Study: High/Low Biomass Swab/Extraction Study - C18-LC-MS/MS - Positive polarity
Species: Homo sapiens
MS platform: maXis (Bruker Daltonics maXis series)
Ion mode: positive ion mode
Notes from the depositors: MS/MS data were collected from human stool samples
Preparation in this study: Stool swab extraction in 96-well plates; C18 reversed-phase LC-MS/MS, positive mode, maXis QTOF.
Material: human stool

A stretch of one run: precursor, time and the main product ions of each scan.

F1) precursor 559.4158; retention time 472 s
<pre>
mz:559.418 int:999
mz:227.169 int:174
mz:557.359 int:154
mz:109.100 int:140
mz:317.234 int:139
mz:439.752 int:139
mz:538.010 int:139
mz:539.404 int:139
mz:125.131 int:136
mz:359.196 int:135
</pre>

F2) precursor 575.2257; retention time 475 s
<pre>
mz:337.106 int:999
mz:573.434 int:501
mz:261.109 int:437
mz:338.111 int:302
mz:365.135 int:298
mz:437.231 int:165
mz:252.014 int:148
mz:216.132 int:133
mz:571.351 int:129
mz:384.301 int:127
</pre>

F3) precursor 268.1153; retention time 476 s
<pre>
mz:268.116 int:999
mz:186.110 int:840
mz:172.100 int:746
mz:101.061 int:646
mz:176.123 int:440
mz:139.157 int:426
mz:249.147 int:400
mz:85.105 int:393
mz:153.053 int:386
mz:97.100 int:373
</pre>

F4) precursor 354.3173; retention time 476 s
<pre>
mz:354.317 int:999
mz:107.089 int:308
mz:289.089 int:292
mz:97.098 int:257
mz:313.293 int:257
mz:332.304 int:244
mz:331.309 int:222
mz:350.336 int:206
mz:255.236 int:202
mz:203.185 int:199
</pre>

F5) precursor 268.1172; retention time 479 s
<pre>
mz:268.118 int:999
mz:186.115 int:237
mz:254.124 int:173
mz:172.096 int:168
mz:209.116 int:160
mz:187.118 int:157
mz:91.981 int:155
mz:229.091 int:150
mz:185.133 int:142
mz:235.976 int:129
</pre>

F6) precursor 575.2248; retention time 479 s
<pre>
mz:337.105 int:999
mz:261.110 int:737
mz:365.136 int:379
mz:366.137 int:203
mz:259.098 int:176
mz:316.728 int:176
mz:321.237 int:130
mz:555.467 int:122
mz:120.053 int:119
mz:384.301 int:115
</pre>

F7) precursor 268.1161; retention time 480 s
<pre>
mz:268.117 int:999
mz:186.113 int:792
mz:172.097 int:772
mz:85.100 int:544
mz:101.058 int:517
mz:192.120 int:517
mz:109.098 int:406
mz:123.127 int:406
mz:228.240 int:365
mz:249.141 int:365
</pre>

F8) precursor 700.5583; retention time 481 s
<pre>
mz:698.444 int:999
mz:337.105 int:766
mz:202.913 int:684
mz:133.092 int:622
mz:338.101 int:602
mz:691.110 int:547
mz:272.156 int:520
mz:89.060 int:486
mz:506.697 int:472
mz:134.094 int:459
</pre>

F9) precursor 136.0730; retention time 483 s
<pre>
mz:136.075 int:999
mz:107.085 int:258
mz:93.960 int:169
mz:96.068 int:161
mz:91.053 int:157
mz:117.949 int:125
mz:114.873 int:20
</pre>

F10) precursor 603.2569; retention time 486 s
<pre>
mz:365.137 int:999
mz:261.108 int:525
mz:337.105 int:257
mz:366.141 int:245
mz:464.027 int:178
mz:268.118 int:138
mz:439.328 int:131
mz:201.167 int:113
mz:600.409 int:113
mz:524.447 int:107
</pre>

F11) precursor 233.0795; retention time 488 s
<pre>
mz:233.080 int:999
mz:172.097 int:252
mz:87.046 int:128
mz:95.048 int:94
mz:130.084 int:91
mz:214.103 int:88
mz:164.919 int:85
mz:173.094 int:78
mz:132.057 int:72
mz:191.126 int:69
</pre>

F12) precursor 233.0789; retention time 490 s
<pre>
mz:233.080 int:999
mz:172.097 int:277
mz:204.067 int:106
mz:215.105 int:102
mz:87.041 int:96
mz:105.035 int:81
mz:173.094 int:71
mz:108.853 int:65
mz:174.105 int:53
</pre>

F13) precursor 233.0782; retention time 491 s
<pre>
mz:233.079 int:999
mz:172.097 int:345
mz:190.113 int:164
mz:163.096 int:132
mz:173.099 int:101
mz:124.088 int:90
mz:179.106 int:87
mz:176.094 int:72
mz:174.176 int:63
mz:86.063 int:31
</pre>

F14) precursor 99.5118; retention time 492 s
<pre>
mz:88.007 int:999
mz:82.016 int:933
mz:97.009 int:616
</pre>

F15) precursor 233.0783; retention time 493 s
<pre>
mz:233.081 int:999
mz:172.095 int:499
mz:87.041 int:198
mz:130.079 int:133
mz:193.912 int:131
mz:209.062 int:129
mz:98.058 int:121
mz:173.100 int:106
mz:191.107 int:84
mz:215.131 int:84
</pre>

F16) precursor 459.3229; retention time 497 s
<pre>
mz:459.323 int:999
mz:457.303 int:132
mz:301.215 int:129
mz:261.107 int:101
mz:439.351 int:95
mz:457.347 int:86
mz:119.086 int:85
mz:254.111 int:81
mz:188.156 int:77
mz:425.334 int:76
</pre>

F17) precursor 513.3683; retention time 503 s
<pre>
mz:115.111 int:999
mz:173.151 int:978
mz:214.159 int:735
mz:185.134 int:718
mz:513.374 int:664
mz:243.179 int:632
mz:261.106 int:556
mz:387.268 int:540
mz:473.346 int:475
mz:117.090 int:470
</pre>

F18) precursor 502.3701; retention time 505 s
<pre>
mz:175.132 int:999
mz:269.124 int:901
mz:499.398 int:901
mz:479.347 int:852
mz:461.340 int:745
mz:261.154 int:737
mz:108.085 int:696
mz:500.400 int:688
mz:95.052 int:540
mz:262.129 int:500
</pre>

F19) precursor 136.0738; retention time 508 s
<pre>
mz:136.074 int:999
mz:120.055 int:295
mz:117.959 int:197
mz:76.926 int:177
mz:109.067 int:172
mz:87.118 int:25
</pre>

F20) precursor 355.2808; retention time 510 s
<pre>
mz:355.282 int:999
mz:332.311 int:552
mz:254.150 int:330
mz:353.345 int:330
mz:254.108 int:297
mz:131.092 int:289
mz:312.334 int:285
mz:123.116 int:282
mz:93.039 int:252
mz:331.304 int:237
</pre>

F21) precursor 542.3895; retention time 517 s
<pre>
mz:115.113 int:999
mz:185.131 int:878
mz:173.155 int:815
mz:214.155 int:681
mz:117.089 int:582
mz:81.031 int:578
mz:116.112 int:515
mz:243.178 int:470
mz:174.155 int:430
mz:540.416 int:376
</pre>

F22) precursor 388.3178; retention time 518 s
<pre>
mz:388.315 int:999
mz:191.104 int:358
mz:385.881 int:352
mz:317.159 int:347
mz:302.103 int:294
mz:113.133 int:289
mz:386.290 int:289
mz:289.127 int:277
mz:327.186 int:260
mz:287.160 int:254
</pre>

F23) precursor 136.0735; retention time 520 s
<pre>
mz:119.060 int:999
</pre>

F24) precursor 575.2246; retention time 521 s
<pre>
mz:337.104 int:999
mz:261.110 int:476
mz:365.138 int:401
mz:124.086 int:188
mz:244.164 int:170
mz:338.113 int:158
mz:97.106 int:155
mz:337.155 int:153
mz:573.435 int:153
mz:541.836 int:150
</pre>

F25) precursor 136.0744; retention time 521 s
<pre>
mz:136.072 int:999
mz:95.061 int:911
mz:96.082 int:734
</pre>

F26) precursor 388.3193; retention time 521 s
<pre>
mz:388.322 int:999
mz:184.896 int:389
mz:261.103 int:312
mz:254.172 int:307
mz:163.073 int:287
mz:342.312 int:282
mz:370.142 int:282
mz:155.117 int:266
mz:207.158 int:256
mz:155.174 int:246
</pre>

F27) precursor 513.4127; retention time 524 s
<pre>
mz:513.410 int:999
mz:283.159 int:217
mz:337.104 int:177
mz:125.089 int:166
mz:481.474 int:162
mz:137.131 int:142
mz:511.392 int:138
mz:261.113 int:128
mz:493.360 int:128
mz:281.174 int:126
</pre>

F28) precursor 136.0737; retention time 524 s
<pre>
mz:136.075 int:999
mz:119.058 int:463
mz:102.996 int:390
mz:109.076 int:372
</pre>

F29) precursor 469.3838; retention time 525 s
<pre>
mz:469.385 int:999
mz:337.102 int:135
mz:268.124 int:114
mz:270.246 int:113
mz:298.269 int:99
mz:83.060 int:96
mz:158.084 int:91
mz:240.083 int:91
mz:335.288 int:86
mz:424.359 int:85
</pre>

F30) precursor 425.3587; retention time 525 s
<pre>
mz:425.359 int:999
mz:188.101 int:97
mz:407.371 int:91
mz:370.777 int:90
mz:423.435 int:87
mz:308.296 int:85
mz:148.978 int:83
mz:180.984 int:83
mz:184.884 int:76
mz:423.315 int:76
</pre>

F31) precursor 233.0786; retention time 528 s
<pre>
mz:233.079 int:999
mz:172.095 int:330
mz:87.042 int:224
mz:173.098 int:149
mz:139.059 int:99
mz:190.901 int:78
mz:192.076 int:75
mz:86.032 int:74
mz:208.913 int:74
mz:215.096 int:68
</pre>

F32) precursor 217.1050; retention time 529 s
<pre>
mz:217.106 int:999
mz:80.949 int:319
mz:198.135 int:205
mz:198.188 int:184
mz:158.080 int:173
mz:158.963 int:173
mz:136.097 int:166
mz:158.155 int:160
mz:109.102 int:139
mz:145.075 int:139
</pre>

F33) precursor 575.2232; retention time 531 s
<pre>
mz:337.103 int:999
mz:261.110 int:553
mz:365.142 int:517
mz:573.440 int:199
mz:573.407 int:169
mz:172.101 int:148
mz:242.183 int:148
mz:115.113 int:146
mz:338.107 int:141
mz:270.221 int:137
</pre>

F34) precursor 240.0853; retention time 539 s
<pre>
mz:172.097 int:999
mz:163.076 int:823
mz:240.086 int:803
mz:158.083 int:751
mz:138.095 int:418
mz:87.044 int:385
mz:181.079 int:353
mz:167.004 int:307
mz:139.111 int:300
mz:143.002 int:281
</pre>

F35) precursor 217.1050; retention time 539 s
<pre>
mz:217.106 int:999
mz:183.120 int:220
mz:149.071 int:170
mz:160.114 int:170
mz:80.945 int:164
mz:158.075 int:161
mz:190.100 int:155
mz:159.087 int:152
mz:188.126 int:130
mz:135.051 int:124
</pre>

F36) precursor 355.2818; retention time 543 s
<pre>
mz:355.283 int:999
mz:353.351 int:192
mz:210.116 int:154
mz:173.026 int:136
mz:177.167 int:130
mz:86.117 int:116
mz:273.276 int:116
mz:353.266 int:116
mz:353.167 int:98
mz:175.117 int:94
</pre>

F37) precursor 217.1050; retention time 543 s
<pre>
mz:217.107 int:999
mz:80.948 int:399
mz:130.086 int:250
mz:158.088 int:240
mz:105.031 int:195
mz:200.084 int:195
mz:174.132 int:185
mz:176.126 int:178
mz:176.078 int:169
mz:175.125 int:165
</pre>

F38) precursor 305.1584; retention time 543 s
<pre>
mz:305.158 int:999
mz:262.300 int:196
mz:114.069 int:164
mz:163.104 int:164
mz:269.167 int:158
mz:303.126 int:150
mz:224.189 int:148
mz:80.950 int:140
mz:289.152 int:140
mz:256.797 int:132
</pre>

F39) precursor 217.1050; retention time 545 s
<pre>
mz:217.105 int:999
mz:90.979 int:255
mz:156.181 int:181
mz:213.042 int:178
mz:158.079 int:168
mz:80.953 int:149
mz:99.083 int:145
mz:202.107 int:145
mz:192.771 int:142
mz:106.077 int:100
</pre>

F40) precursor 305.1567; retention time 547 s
<pre>
mz:305.156 int:999
mz:303.133 int:138
mz:169.871 int:106
mz:167.045 int:100
mz:190.204 int:90
mz:174.115 int:85
mz:167.078 int:82
mz:231.130 int:81
mz:109.044 int:79
mz:275.235 int:78
</pre>

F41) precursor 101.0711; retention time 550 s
<pre>
mz:101.070 int:999
mz:87.948 int:216
</pre>

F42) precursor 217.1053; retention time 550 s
<pre>
mz:217.107 int:999
mz:184.093 int:203
mz:158.082 int:175
mz:139.085 int:165
mz:205.091 int:163
mz:154.054 int:160
mz:177.122 int:158
mz:101.060 int:153
mz:137.103 int:150
mz:150.097 int:145
</pre>

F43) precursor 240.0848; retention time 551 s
<pre>
mz:105.036 int:999
mz:163.075 int:915
mz:240.084 int:814
mz:173.103 int:806
mz:172.098 int:764
mz:164.078 int:663
mz:158.083 int:579
mz:120.075 int:504
mz:124.153 int:504
mz:235.729 int:504
</pre>

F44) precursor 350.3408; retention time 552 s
<pre>
mz:350.343 int:999
mz:125.129 int:357
mz:332.274 int:248
mz:151.099 int:233
mz:249.258 int:230
mz:334.297 int:222
mz:88.971 int:208
mz:310.191 int:197
mz:95.087 int:193
mz:317.160 int:190
</pre>

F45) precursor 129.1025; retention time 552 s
<pre>
mz:129.103 int:999
mz:87.044 int:143
</pre>

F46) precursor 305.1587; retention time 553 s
<pre>
mz:305.157 int:999
mz:107.073 int:104
mz:207.121 int:84
mz:303.150 int:82
mz:163.089 int:80
mz:224.099 int:80
mz:244.124 int:80
mz:263.115 int:80
mz:268.799 int:75
mz:238.101 int:48
</pre>

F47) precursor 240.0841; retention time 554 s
<pre>
mz:240.085 int:999
mz:158.077 int:711
mz:164.075 int:565
mz:172.099 int:540
mz:101.072 int:494
mz:105.035 int:449
mz:81.034 int:419
mz:109.076 int:298
mz:163.080 int:298
mz:173.097 int:282
</pre>

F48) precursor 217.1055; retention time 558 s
<pre>
mz:217.104 int:999
mz:200.088 int:197
mz:80.948 int:195
mz:82.944 int:192
mz:173.112 int:185
mz:187.121 int:149
mz:205.208 int:131
mz:172.099 int:124
mz:134.068 int:116
mz:189.103 int:109
</pre>

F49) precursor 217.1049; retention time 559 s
<pre>
mz:217.105 int:999
mz:80.946 int:623
mz:175.116 int:328
mz:176.120 int:262
mz:87.042 int:257
mz:174.110 int:247
mz:101.061 int:233
mz:134.082 int:224
mz:199.093 int:219
mz:148.935 int:209
</pre>

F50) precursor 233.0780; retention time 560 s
<pre>
mz:233.079 int:999
mz:172.100 int:363
mz:87.044 int:261
mz:179.104 int:140
mz:216.159 int:140
mz:174.053 int:107
mz:92.006 int:104
mz:134.077 int:100
mz:173.102 int:97
mz:185.893 int:95
</pre>

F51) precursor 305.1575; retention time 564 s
<pre>
mz:305.157 int:999
mz:80.953 int:134
mz:190.091 int:130
mz:178.062 int:118
mz:109.991 int:103
mz:245.137 int:101
mz:246.128 int:89
mz:261.145 int:89
mz:300.874 int:87
mz:242.050 int:83
</pre>

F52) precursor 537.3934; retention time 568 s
<pre>
mz:537.396 int:999
mz:337.104 int:195
mz:250.249 int:133
mz:261.113 int:127
mz:338.094 int:126
mz:267.151 int:91
mz:207.020 int:79
mz:234.933 int:79
mz:305.235 int:73
mz:195.124 int:70
</pre>

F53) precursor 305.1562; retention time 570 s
<pre>
mz:305.156 int:999
mz:303.137 int:142
mz:228.102 int:126
mz:292.164 int:120
mz:136.076 int:107
mz:303.265 int:107
mz:287.247 int:102
mz:232.122 int:100
mz:285.185 int:98
mz:185.092 int:96
</pre>

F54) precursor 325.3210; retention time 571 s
<pre>
mz:325.321 int:999
mz:307.155 int:745
mz:90.976 int:618
mz:254.102 int:618
mz:277.171 int:545
mz:267.126 int:527
mz:323.089 int:509
mz:186.216 int:500
mz:80.946 int:472
mz:192.928 int:472
</pre>

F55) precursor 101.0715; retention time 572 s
<pre>
mz:101.072 int:999
mz:100.085 int:196
</pre>

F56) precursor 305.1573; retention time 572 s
<pre>
mz:305.158 int:999
mz:123.091 int:174
mz:175.124 int:132
mz:220.076 int:127
mz:303.140 int:127
mz:202.112 int:123
mz:242.852 int:121
mz:191.060 int:116
mz:249.142 int:116
mz:265.154 int:114
</pre>

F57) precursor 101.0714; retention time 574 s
<pre>
mz:101.072 int:999
mz:82.703 int:93
</pre>

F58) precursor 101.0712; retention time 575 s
<pre>
mz:101.072 int:999
mz:101.106 int:137
mz:100.089 int:121
mz:101.016 int:79
</pre>

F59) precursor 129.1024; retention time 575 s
<pre>
mz:129.102 int:999
mz:81.893 int:140
</pre>

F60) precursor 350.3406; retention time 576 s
<pre>
mz:350.340 int:999
mz:189.952 int:191
mz:123.114 int:188
mz:146.167 int:184
mz:303.300 int:184
mz:284.968 int:181
mz:125.127 int:172
mz:86.060 int:169
mz:207.138 int:169
mz:151.092 int:166
</pre>

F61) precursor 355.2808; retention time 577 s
<pre>
mz:355.283 int:999
mz:353.353 int:224
mz:353.230 int:107
mz:158.988 int:94
mz:98.105 int:88
mz:336.323 int:86
mz:190.893 int:83
mz:282.175 int:83
mz:242.851 int:80
mz:265.111 int:80
</pre>

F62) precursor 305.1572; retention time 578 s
<pre>
mz:305.159 int:999
mz:282.035 int:90
mz:303.146 int:90
mz:198.020 int:85
mz:248.141 int:84
mz:177.983 int:78
mz:250.001 int:76
mz:249.109 int:71
mz:261.160 int:65
mz:237.110 int:57
</pre>

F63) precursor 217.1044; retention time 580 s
<pre>
mz:217.104 int:999
mz:80.947 int:179
mz:158.083 int:174
mz:199.010 int:144
mz:172.091 int:138
mz:174.103 int:138
mz:90.974 int:130
mz:147.089 int:121
mz:133.076 int:113
mz:188.107 int:113
</pre>

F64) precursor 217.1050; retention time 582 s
<pre>
mz:217.103 int:999
mz:80.946 int:683
mz:198.071 int:230
mz:199.102 int:230
mz:188.079 int:207
mz:149.087 int:199
mz:80.975 int:187
mz:90.975 int:183
mz:187.072 int:183
mz:88.080 int:180
</pre>

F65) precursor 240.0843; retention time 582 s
<pre>
mz:240.082 int:999
mz:172.095 int:894
mz:163.075 int:703
mz:211.059 int:408
mz:106.036 int:388
mz:198.226 int:375
mz:173.102 int:361
mz:97.100 int:355
mz:105.035 int:355
mz:117.096 int:335
</pre>

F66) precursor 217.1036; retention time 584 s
<pre>
mz:217.106 int:999
mz:90.977 int:214
mz:148.983 int:206
mz:177.124 int:171
mz:158.967 int:169
mz:132.965 int:142
mz:158.084 int:139
mz:109.044 int:121
mz:160.086 int:118
mz:188.079 int:115
</pre>

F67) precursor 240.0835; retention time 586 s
<pre>
mz:172.098 int:999
mz:163.070 int:414
mz:184.036 int:267
mz:90.973 int:259
mz:158.080 int:259
mz:153.142 int:251
mz:179.083 int:235
mz:142.161 int:227
mz:171.963 int:215
mz:186.219 int:199
</pre>

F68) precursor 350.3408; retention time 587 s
<pre>
mz:350.343 int:999
mz:255.054 int:349
mz:333.203 int:277
mz:151.095 int:261
mz:198.180 int:227
mz:291.166 int:190
mz:303.224 int:190
mz:305.166 int:187
mz:224.090 int:184
mz:153.125 int:181
</pre>

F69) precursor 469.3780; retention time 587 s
<pre>
mz:469.376 int:999
mz:467.356 int:103
mz:287.172 int:91
mz:343.243 int:76
mz:288.182 int:71
mz:254.105 int:69
mz:135.002 int:65
mz:209.131 int:63
mz:158.969 int:61
mz:265.141 int:61
</pre>

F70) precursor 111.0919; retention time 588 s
<pre>
mz:111.092 int:999
mz:94.064 int:128
</pre>

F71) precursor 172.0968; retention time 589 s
<pre>
mz:172.094 int:999
mz:87.043 int:220
mz:101.909 int:96
</pre>

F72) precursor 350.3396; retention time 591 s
<pre>
mz:350.342 int:999
mz:226.956 int:274
mz:321.316 int:270
mz:143.864 int:187
mz:283.152 int:187
mz:216.923 int:178
mz:265.151 int:178
mz:151.151 int:175
mz:327.835 int:172
mz:121.099 int:164
</pre>

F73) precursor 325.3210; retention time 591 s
<pre>
mz:325.322 int:999
mz:158.966 int:986
mz:281.261 int:440
mz:210.067 int:396
mz:138.092 int:371
mz:185.163 int:364
mz:157.142 int:358
mz:115.082 int:352
mz:169.141 int:346
mz:216.918 int:333
</pre>

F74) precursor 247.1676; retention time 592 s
<pre>
mz:124.087 int:999
mz:172.097 int:226
mz:126.094 int:156
mz:247.169 int:152
mz:136.077 int:149
mz:172.130 int:140
mz:173.105 int:137
mz:200.865 int:135
mz:211.906 int:130
mz:247.165 int:130
</pre>

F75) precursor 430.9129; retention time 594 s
<pre>
mz:226.953 int:999
mz:129.101 int:583
mz:429.316 int:559
mz:428.399 int:404
mz:158.965 int:392
mz:365.135 int:380
mz:163.099 int:363
mz:386.303 int:351
mz:166.103 int:345
mz:144.117 int:339
</pre>

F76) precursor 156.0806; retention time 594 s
<pre>
mz:156.082 int:999
mz:137.089 int:131
mz:129.101 int:124
mz:140.851 int:119
mz:101.072 int:106
mz:112.139 int:101
</pre>

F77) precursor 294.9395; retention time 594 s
<pre>
mz:158.964 int:999
mz:226.952 int:633
mz:247.243 int:271
mz:254.169 int:245
mz:146.932 int:241
mz:293.257 int:241
mz:161.022 int:228
mz:103.042 int:220
mz:151.090 int:220
mz:184.095 int:211
</pre>

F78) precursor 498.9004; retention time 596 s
<pre>
mz:226.953 int:999
mz:90.976 int:356
mz:267.159 int:243
mz:158.964 int:201
mz:362.931 int:199
mz:333.086 int:120
mz:228.956 int:115
mz:259.086 int:115
mz:364.928 int:115
mz:252.880 int:111
</pre>

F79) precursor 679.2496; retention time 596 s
<pre>
mz:365.137 int:999
mz:337.105 int:847
mz:366.141 int:575
mz:338.109 int:243
mz:200.948 int:238
mz:226.952 int:216
mz:367.370 int:168
mz:367.153 int:151
mz:675.896 int:133
mz:336.918 int:126
</pre>

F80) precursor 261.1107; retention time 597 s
<pre>
mz:261.111 int:999
mz:82.028 int:112
mz:206.117 int:100
mz:218.172 int:100
mz:259.282 int:94
mz:101.076 int:89
mz:157.074 int:89
mz:245.189 int:87
mz:221.035 int:85
mz:201.136 int:84
</pre>

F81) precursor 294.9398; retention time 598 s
<pre>
mz:90.975 int:999
mz:226.949 int:774
mz:274.122 int:599
mz:185.108 int:583
mz:99.099 int:524
mz:293.230 int:491
mz:97.067 int:483
mz:279.229 int:466
mz:293.166 int:466
mz:177.122 int:458
</pre>

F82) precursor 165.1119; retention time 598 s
<pre>
mz:165.112 int:999
mz:148.087 int:648
mz:124.089 int:582
mz:86.062 int:200
mz:107.063 int:196
mz:102.001 int:179
mz:137.066 int:179
mz:149.129 int:179
mz:119.957 int:176
mz:138.984 int:176
</pre>

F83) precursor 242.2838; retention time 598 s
<pre>
mz:242.288 int:999
mz:105.029 int:299
mz:214.135 int:186
mz:161.969 int:180
mz:186.102 int:171
mz:199.094 int:171
mz:221.970 int:171
mz:95.087 int:168
mz:143.974 int:163
mz:179.979 int:160
</pre>

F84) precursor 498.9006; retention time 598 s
<pre>
mz:261.106 int:999
mz:255.095 int:806
mz:426.763 int:774
mz:293.151 int:719
mz:296.812 int:719
mz:276.153 int:709
mz:285.996 int:698
mz:461.269 int:687
mz:412.186 int:655
mz:371.961 int:591
</pre>

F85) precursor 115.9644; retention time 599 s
<pre>
mz:115.965 int:999
mz:97.976 int:210
mz:97.993 int:183
mz:74.938 int:180
mz:104.005 int:160
mz:97.956 int:150
mz:113.960 int:150
mz:96.937 int:145
mz:98.959 int:142
mz:91.956 int:134
</pre>

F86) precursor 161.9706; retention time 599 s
<pre>
mz:161.972 int:999
mz:159.970 int:946
mz:143.958 int:824
mz:141.961 int:723
mz:99.970 int:670
mz:117.981 int:659
mz:115.966 int:590
mz:84.959 int:547
mz:116.973 int:547
mz:145.989 int:484
</pre>

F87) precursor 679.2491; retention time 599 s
<pre>
mz:365.133 int:999
mz:337.106 int:534
mz:366.141 int:277
mz:338.120 int:201
mz:671.613 int:170
mz:316.855 int:163
mz:283.121 int:152
mz:366.228 int:152
mz:214.911 int:150
mz:252.084 int:150
</pre>

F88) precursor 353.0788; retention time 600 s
<pre>
mz:351.216 int:999
mz:351.331 int:825
mz:289.980 int:803
mz:331.893 int:760
mz:266.905 int:739
mz:296.288 int:717
mz:324.692 int:717
mz:353.074 int:673
mz:231.904 int:662
mz:257.032 int:662
</pre>

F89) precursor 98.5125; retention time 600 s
<pre>
mz:87.004 int:999
mz:96.010 int:409
mz:88.004 int:311
mz:77.998 int:187
mz:97.009 int:151
mz:88.022 int:97
mz:79.017 int:49
mz:90.007 int:48
mz:78.998 int:40
mz:90.950 int:39
</pre>

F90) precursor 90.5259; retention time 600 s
<pre>
mz:88.023 int:999
mz:87.004 int:612
mz:79.018 int:548
mz:88.005 int:176
mz:89.001 int:122
mz:77.998 int:84
mz:87.895 int:76
mz:80.015 int:73
mz:82.997 int:73
mz:80.034 int:70
</pre>

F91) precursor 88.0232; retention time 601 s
<pre>
mz:86.006 int:999
mz:77.998 int:329
mz:76.935 int:165
mz:79.019 int:165
mz:79.997 int:165
mz:77.003 int:159
mz:82.993 int:73
mz:78.053 int:25
</pre>

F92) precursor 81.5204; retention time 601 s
<pre>
mz:79.018 int:999
mz:75.011 int:35
</pre>
